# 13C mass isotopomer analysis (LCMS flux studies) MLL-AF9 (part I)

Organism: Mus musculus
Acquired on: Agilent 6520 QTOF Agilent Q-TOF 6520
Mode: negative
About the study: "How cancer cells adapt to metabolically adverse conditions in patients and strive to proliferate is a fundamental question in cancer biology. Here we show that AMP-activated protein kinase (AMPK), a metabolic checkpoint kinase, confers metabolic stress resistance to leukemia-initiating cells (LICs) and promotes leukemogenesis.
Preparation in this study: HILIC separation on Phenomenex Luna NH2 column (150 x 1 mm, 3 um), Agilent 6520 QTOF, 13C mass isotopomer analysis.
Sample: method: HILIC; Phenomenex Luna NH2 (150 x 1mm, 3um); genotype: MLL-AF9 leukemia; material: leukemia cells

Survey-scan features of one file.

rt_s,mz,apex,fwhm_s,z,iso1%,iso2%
920,173.005,2.2e3,16,-,-,-
920,186.979,1.9e3,8,-,-,-
920,160.839,1.3e3,7,-,-,-
921,313.043,3.8e3,9,-,-,-
921,519.110,2.5e3,12,-,-,-
921,142.050,2.4e3,9,-,-,-
921,283.263,2.3e3,144,-,-,-
921,115.075,2.2e3,54,-,-,-
921,281.027,2.1e3,6,-,-,-
921,186.975,2.0e3,9,-,-,-
921,290.083,1.4e3,14,-,-,-
922,318.076,3.3e3,9,-,-,-
922,223.028,2.5e3,9,-,-,-
922,220.029,2.1e3,11,-,-,-
922,295.093,2.1e3,7,-,-,-
922,444.234,1.2e3,13,-,-,-
923,253.038,2.7e3,6,-,-,-
923,454.110,2.6e3,10,1,28,-
923,332.916,1.8e3,16,-,-,-
923,917.826,1.7e3,8,3,147,-
923,305.047,1.6e3,9,-,-,-
923,345.090,1.4e3,6,-,-,-
923,288.066,1.4e3,6,-,-,-
923,163.026,1.4e3,10,-,-,-
923,354.053,1.3e3,12,-,-,-
924,314.964,3.5e3,13,-,-,-
924,119.034,2.6e3,71,-,-,-
925,644.028,4.6e3,9,-,-,-
925,494.046,3.6e3,8,1,14,-
925,291.083,2.2e3,7,-,-,-
925,709.050,1.3e3,9,-,-,-
926,607.291,3.8e3,5,-,-,-
926,362.004,3.1e3,7,-,-,-
926,607.371,1.9e3,7,-,-,-
927,122.906,5.0e3,6,-,-,-
927,305.042,2.5e3,8,-,-,-
928,402.992,3.4e3,9,-,-,-
928,603.003,2.4e3,8,-,-,-
928,618.084,2.3e3,8,1,32,-
928,726.025,1.9e3,4,-,-,-
928,157.050,1.8e3,9,-,-,-
928,1172.129,1.6e3,6,-,-,-
929,323.028,5.6e3,7,1,15,-
929,310.983,2.9e3,5,-,-,-
929,215.030,2.2e3,9,-,-,-
929,478.090,1.5e3,10,-,-,-
930,522.041,4.9e3,8,1,46,-
930,685.000,4.4e3,4,-,-,-
930,343.020,4.0e3,6,-,-,-
930,669.021,2.7e3,8,1,26,-
930,643.023,2.5e3,7,-,-,-
930,78.959,2.1e3,12,-,-,-
930,453.018,2.0e3,10,-,-,-
930,759.045,2.0e3,6,-,-,-
930,113.059,1.6e3,7,-,-,-
930,1131.102,1.2e3,6,-,-,-
931,268.973,5.7e3,7,-,-,-
931,328.943,4.6e3,4,-,-,-
931,156.927,3.5e3,8,-,-,-
931,176.935,2.5e3,9,-,-,-
931,216.909,2.5e3,6,-,-,-
931,348.964,1.3e3,7,-,-,-
932,664.116,5.7e3,9,1,29,-
932,176.931,2.7e3,6,-,-,-
932,207.068,2.2e3,198,-,-,-
932,398.017,2.0e3,6,-,-,-
932,175.936,1.5e3,5,-,-,-
932,918.434,1.5e3,6,-,-,-
932,378.023,1.3e3,8,-,-,-
933,386.999,4.8e3,5,-,-,-
933,252.914,4.7e3,8,-,-,-
933,319.041,4.3e3,8,-,-,-
933,419.016,3.6e3,5,-,-,-
933,306.989,2.3e3,11,-,-,-
933,230.013,2.2e3,9,-,-,-
933,480.065,2.1e3,5,-,-,-
933,431.035,1.7e3,8,-,-,-
933,358.001,1.4e3,7,-,-,-
934,404.041,4.5e3,9,-,-,-
934,319.045,3.6e3,8,-,-,-
934,401.025,2.8e3,11,-,-,-
934,286.968,2.5e3,7,-,-,-
934,426.077,2.5e3,10,-,-,-
934,805.985,2.4e3,103,-,-,-
934,243.025,2.3e3,6,-,-,-
934,399.030,1.6e3,5,-,-,-
935,198.953,5.7e3,7,-,-,-
935,287.953,4.7e3,9,-,-,-
935,138.981,2.4e3,11,-,-,-
935,263.006,2.3e3,18,-,-,-
935,427.074,1.5e3,6,-,-,-
935,405.037,1.5e3,9,-,-,-
935,192.961,1.5e3,7,-,-,-
935,489.040,1.5e3,6,-,-,-
935,197.956,1.4e3,10,-,-,-
935,529.282,1.2e3,10,-,-,-
936,198.997,2.2e3,11,-,-,-
936,290.039,2.0e3,7,-,-,-
936,336.998,2.0e3,13,-,-,-
936,146.043,1.5e3,21,-,-,-
936,264.020,1.4e3,5,-,-,-
936,168.989,1.3e3,8,-,-,-
937,318.076,2.3e3,10,-,-,-
937,675.320,1.7e3,9,2,96,-
937,173.099,1.5e3,12,-,-,-
937,195.030,1.4e3,16,-,-,-
938,316.979,3.2e3,11,-,-,-
938,675.312,2.1e3,10,2,78,-
938,470.142,1.9e3,7,-,-,-
938,336.899,1.7e3,16,-,-,-
938,782.710,1.4e3,7,-,-,-
938,304.060,1.3e3,24,-,-,-
939,249.033,4.1e3,9,-,-,-
939,354.051,2.9e3,5,-,-,-
939,210.933,1.9e3,10,-,-,-
939,582.075,1.8e3,6,-,-,-
939,274.060,1.8e3,7,-,-,-
939,782.039,1.4e3,5,1,52,-
940,380.002,5.5e3,8,-,-,-
940,345.086,2.1e3,8,-,-,-
940,314.905,1.5e3,15,-,-,-
940,327.034,1.4e3,10,-,-,-
940,329.924,1.4e3,8,-,-,-
940,426.014,1.4e3,5,-,-,-
940,748.360,1.4e3,8,3,101,-
940,248.042,1.3e3,9,-,-,-
940,520.110,1.3e3,9,-,-,-
940,288.064,1.2e3,14,-,-,-
941,400.022,4.0e3,7,-,-,-
941,719.679,3.9e3,11,3,80,-
941,381.998,2.4e3,12,-,-,-
941,645.095,1.8e3,6,-,-,-
941,294.048,1.3e3,7,-,-,-
942,719.348,4.9e3,8,3,89,-
942,338.065,2.4e3,10,-,-,-
942,200.986,1.8e3,6,-,-,-
942,672.214,1.6e3,9,-,-,-
943,1079.531,5.5e3,8,2,104,-
943,646.081,4.3e3,6,-,-,-
943,165.019,3.3e3,7,-,-,-
943,330.061,2.3e3,4,-,-,-
944,121.029,5.1e3,8,-,-,-
944,669.102,3.5e3,7,-,-,-
945,396.958,1.8e3,6,-,-,-
945,345.009,1.4e3,7,-,-,-
946,630.110,5.4e3,8,1,25,-
946,280.022,4.9e3,9,-,-,-
946,427.005,1.8e3,9,-,-,-
947,478.981,5.7e3,7,1,25,18
947,692.072,5.4e3,8,-,-,-
947,730.057,3.1e3,7,-,-,-
947,493.024,3.0e3,6,-,-,-
947,707.032,1.7e3,5,1,64,-
947,1017.155,1.5e3,7,1,46,-
948,150.979,2.6e3,12,-,-,-
949,112.936,4.4e3,8,-,-,-
949,1040.180,3.4e3,7,1,53,19
949,516.053,3.0e3,8,-,-,-
949,731.069,2.8e3,8,1,26,16
949,609.766,2.3e3,9,2,60,-
949,753.084,2.1e3,7,1,32,-
949,463.969,1.3e3,12,-,-,-
949,291.086,1.3e3,11,-,-,-
949,444.027,1.3e3,9,-,-,-
950,419.986,4.6e3,12,-,-,-
950,421.984,2.0e3,10,-,-,-
950,1019.250,1.6e3,8,1,59,-
950,651.096,1.6e3,9,-,-,-
950,1062.163,1.5e3,7,1,40,-
950,305.051,1.3e3,5,-,-,-
950,243.061,1.2e3,5,-,-,-
951,304.038,5.4e3,8,-,-,-
951,192.987,2.1e3,14,-,-,-
951,461.971,1.9e3,12,-,-,-
951,773.059,1.2e3,9,1,43,50
952,509.122,3.0e3,8,2,40,-
952,450.029,2.3e3,13,-,-,-
954,259.016,1.6e3,10,-,-,-
954,238.018,1.5e3,7,-,-,-
954,423.029,1.3e3,9,-,-,-
955,948.402,3.6e3,9,1,49,21
955,160.841,1.8e3,45,-,-,-
955,120.014,1.5e3,12,-,-,-
956,513.295,1.5e3,8,-,-,-
957,668.788,2.5e3,11,2,75,-
957,489.270,1.7e3,20,-,-,-
957,120.012,1.6e3,15,-,-,-
958,601.322,3.2e3,8,1,36,-
958,670.224,2.6e3,28,-,-,-
958,672.222,1.8e3,26,-,-,-
958,587.304,1.6e3,8,1,59,-
958,173.956,1.2e3,23,-,-,-
959,521.106,2.1e3,20,-,-,-
959,195.032,1.4e3,28,-,-,-
959,288.067,1.3e3,21,-,-,-
960,257.924,5.3e3,21,-,-,-
960,312.907,4.3e3,18,-,-,-
960,276.931,3.2e3,21,-,-,-
960,274.054,2.3e3,16,-,-,-
960,331.101,1.8e3,20,-,-,-
961,208.933,4.9e3,23,-,-,-
961,519.109,3.8e3,17,-,-,-
961,85.030,2.0e3,10,-,-,-
961,388.130,2.0e3,17,-,-,-
961,521.113,2.0e3,21,-,-,-
961,136.935,1.9e3,22,-,-,-
961,174.954,1.3e3,17,-,-,-
961,465.158,1.3e3,6,-,-,-
961,422.169,1.2e3,8,-,-,-
961,286.911,1.2e3,16,-,-,-
961,816.173,1.2e3,9,-,-,-
962,332.914,3.7e3,22,1,22,13
962,331.918,2.2e3,21,-,-,-
962,515.280,1.7e3,25,-,-,-
962,272.019,1.5e3,8,-,-,-
962,329.087,1.4e3,22,-,-,-
963,810.735,5.2e3,9,3,118,-
963,259.920,4.1e3,25,-,-,-
963,345.089,3.1e3,19,-,-,-
963,318.074,1.6e3,13,-,-,-
963,399.051,1.3e3,20,-,-,-
963,389.124,1.2e3,12,-,-,-
964,442.133,3.8e3,21,-,-,-
964,336.897,2.3e3,19,-,-,-
964,529.286,1.6e3,28,-,-,-
964,608.052,1.6e3,9,-,-,-
964,313.906,1.3e3,17,-,-,-
964,140.916,1.3e3,8,-,-,-
964,1015.439,1.2e3,9,1,77,-
964,607.801,1.2e3,7,2,90,-
965,443.130,4.9e3,21,1,33,-
965,249.034,4.2e3,16,-,-,-
965,122.906,2.4e3,9,-,-,-
965,132.867,2.1e3,48,-,-,-
965,380.905,1.7e3,18,-,-,-
965,626.049,1.7e3,8,-,-,-
965,235.180,1.5e3,159,-,-,-
965,520.113,1.4e3,19,-,-,-
965,513.290,1.3e3,16,-,-,-
966,210.930,2.7e3,20,-,-,-
966,329.921,1.8e3,23,-,-,-
967,260.918,3.2e3,25,-,-,-
967,470.253,2.5e3,20,-,-,-
967,314.905,2.4e3,17,-,-,-
967,635.246,2.4e3,86,-,-,-
967,271.156,2.0e3,24,-,-,-
967,327.033,1.7e3,25,-,-,-
968,329.093,1.8e3,20,-,-,-
968,517.259,1.4e3,11,-,-,-
968,423.093,1.3e3,10,-,-,-
968,472.246,1.3e3,25,-,-,-
968,306.569,1.3e3,8,-,-,-
969,304.060,3.1e3,14,-,-,-
969,554.122,3.1e3,10,-,-,-
969,134.864,2.3e3,50,-,-,-
969,655.105,1.9e3,8,1,29,-
969,501.264,1.6e3,16,-,-,-
970,649.098,5.1e3,9,1,20,24
970,286.909,1.4e3,12,-,-,-
970,486.248,1.3e3,67,-,-,-
971,573.114,2.5e3,9,1,35,26
971,143.045,1.6e3,15,-,-,-
971,338.047,1.3e3,10,-,-,-
972,421.103,2.5e3,7,-,-,-
972,456.165,1.2e3,5,-,-,-
973,291.078,3.5e3,11,-,-,-
973,1157.483,3.3e3,6,1,80,-
973,578.236,2.4e3,8,2,64,-
973,997.014,1.3e3,61,-,-,-
974,168.992,1.4e3,6,-,-,-
975,217.000,2.0e3,10,-,-,-
975,873.194,1.7e3,8,-,-,-
975,337.891,1.2e3,16,-,-,-
976,338.886,3.4e3,29,1,22,-
977,390.866,3.1e3,23,-,-,-
977,714.211,2.0e3,26,-,-,-
977,168.990,1.5e3,23,-,-,-
977,340.878,1.2e3,12,-,-,-
978,235.913,3.3e3,19,-,-,-
978,678.236,2.5e3,28,-,-,-
978,237.903,1.6e3,18,-,-,-
978,446.008,1.5e3,15,-,-,-
978,255.912,1.3e3,15,-,-,-
979,316.877,3.0e3,16,-,-,-
979,216.996,2.2e3,9,-,-,-
979,494.782,1.8e3,11,-,-,-
979,332.904,1.7e3,5,-,-,-
979,716.207,1.2e3,24,-,-,-
980,96.969,5.5e3,22,-,-,-
980,330.898,5.0e3,13,-,-,-
980,454.814,3.5e3,11,-,-,-
980,78.959,2.5e3,23,-,-,-
980,512.790,1.9e3,13,-,-,-
980,444.031,1.5e3,20,-,-,-
980,574.752,1.5e3,12,-,-,-
981,392.856,4.4e3,15,-,-,-
981,514.779,3.0e3,12,-,-,-
981,178.883,2.5e3,10,-,-,-
981,278.860,1.6e3,16,-,-,-
981,278.917,1.4e3,14,-,-,-
982,372.856,3.6e3,22,-,-,-
982,175.946,2.9e3,24,-,-,-
982,452.820,2.1e3,13,-,-,-
982,313.891,1.9e3,15,-,-,-
982,253.923,1.8e3,23,-,-,-
982,354.851,1.4e3,21,-,-,-
982,496.783,1.4e3,13,-,-,-
982,138.923,1.2e3,24,-,-,-
983,194.904,4.2e3,15,-,-,-
983,135.894,2.7e3,15,-,-,-
983,352.856,1.8e3,15,-,-,-
983,112.040,1.6e3,11,-,-,-
983,238.904,1.5e3,9,-,-,-
983,132.898,1.5e3,13,-,-,-
983,414.845,1.4e3,12,-,-,-
983,412.879,1.4e3,16,-,-,-
983,274.879,1.2e3,17,-,-,-
983,176.893,1.2e3,15,-,-,-
984,234.007,3.2e3,11,-,-,-
984,336.887,3.0e3,24,-,-,-
984,450.835,1.9e3,16,-,-,-
984,190.017,1.9e3,10,-,-,-
985,776.211,1.9e3,19,1,37,-
985,158.926,1.8e3,19,-,-,-
988,136.894,5.7e3,11,-,-,-
988,825.739,1.3e3,9,-,-,-
988,171.138,1.3e3,10,-,-,-
989,992.087,5.0e3,9,-,-,-
989,826.073,4.3e3,8,2,58,-
989,826.404,3.1e3,10,-,-,-
989,825.904,3.1e3,8,3,131,-
989,991.089,2.9e3,9,-,-,-
989,205.035,2.2e3,20,-,-,-
989,995.882,1.3e3,7,-,-,-
990,832.068,1.7e3,5,3,94,-
990,278.920,1.4e3,19,-,-,-
991,154.938,5.4e3,26,-,-,-
991,291.028,2.3e3,11,-,-,-
995,291.077,2.7e3,10,-,-,-
996,275.088,4.0e3,8,-,-,-
997,243.062,2.1e3,8,-,-,-
997,313.902,1.3e3,14,-,-,-
998,458.060,3.7e3,7,1,21,-
998,360.137,3.2e3,12,-,-,-
998,374.149,1.5e3,12,-,-,-
998,361.129,1.4e3,9,-,-,-
998,176.894,1.2e3,11,-,-,-
999,194.904,3.9e3,11,-,-,-
999,230.045,1.9e3,9,-,-,-
1000,132.029,3.4e3,11,-,-,-
1000,113.035,3.3e3,7,-,-,-
1000,185.057,1.6e3,8,-,-,-
1000,210.931,1.4e3,28,-,-,-
1000,679.150,1.3e3,7,-,-,-
1001,286.910,1.5e3,22,-,-,-
1002,482.007,3.1e3,9,1,19,-
1002,460.027,2.6e3,5,-,-,-
1002,115.004,1.5e3,15,-,-,-
1002,285.090,1.2e3,7,-,-,-
1003,725.107,2.8e3,6,1,31,-
1003,497.984,2.2e3,8,1,16,-
1003,155.045,1.8e3,4,-,-,-
1004,420.008,4.4e3,9,1,19,47
1004,384.031,3.4e3,9,1,22,-
1004,400.006,2.3e3,8,-,-,-
1004,497.981,2.0e3,10,1,17,-
1004,437.979,1.4e3,8,-,-,-
1005,435.981,2.9e3,9,-,-,-
1005,246.060,2.5e3,7,-,-,-
1005,325.032,1.7e3,17,-,-,-
1005,286.914,1.5e3,8,-,-,-
1005,276.070,1.2e3,5,-,-,-
1005,233.922,1.2e3,28,-,-,-
1006,781.323,1.8e3,8,2,53,-
1006,442.134,1.5e3,18,-,-,-
1007,262.056,2.2e3,7,-,-,-
1007,319.077,1.8e3,9,-,-,-
1007,371.974,1.6e3,13,-,-,-
1007,195.809,1.6e3,82,-,-,-
1007,781.328,1.5e3,9,2,64,-
1008,314.900,1.4e3,9,-,-,-
1010,217.002,2.4e3,89,-,-,-
1010,336.901,1.3e3,10,-,-,-
1011,87.008,5.5e3,10,-,-,-
1011,154.996,3.5e3,11,-,-,-
1011,67.019,1.4e3,10,-,-,-
1012,425.091,4.1e3,11,1,26,-
1012,410.082,2.9e3,12,-,-,-
1014,445.014,1.8e3,9,-,-,-
1014,129.089,1.4e3,21,-,-,-
1016,425.017,2.5e3,9,-,-,-
1016,283.263,2.1e3,75,-,-,-
1016,353.004,1.6e3,10,-,-,-
1016,369.021,1.4e3,9,-,-,-
1017,234.916,2.4e3,39,-,-,-
1019,230.012,2.9e3,9,-,-,-
1019,519.107,2.0e3,8,-,-,-
1019,404.131,1.7e3,7,-,-,-
1019,307.991,1.4e3,9,-,-,-
1020,160.042,5.6e3,8,1,13,-
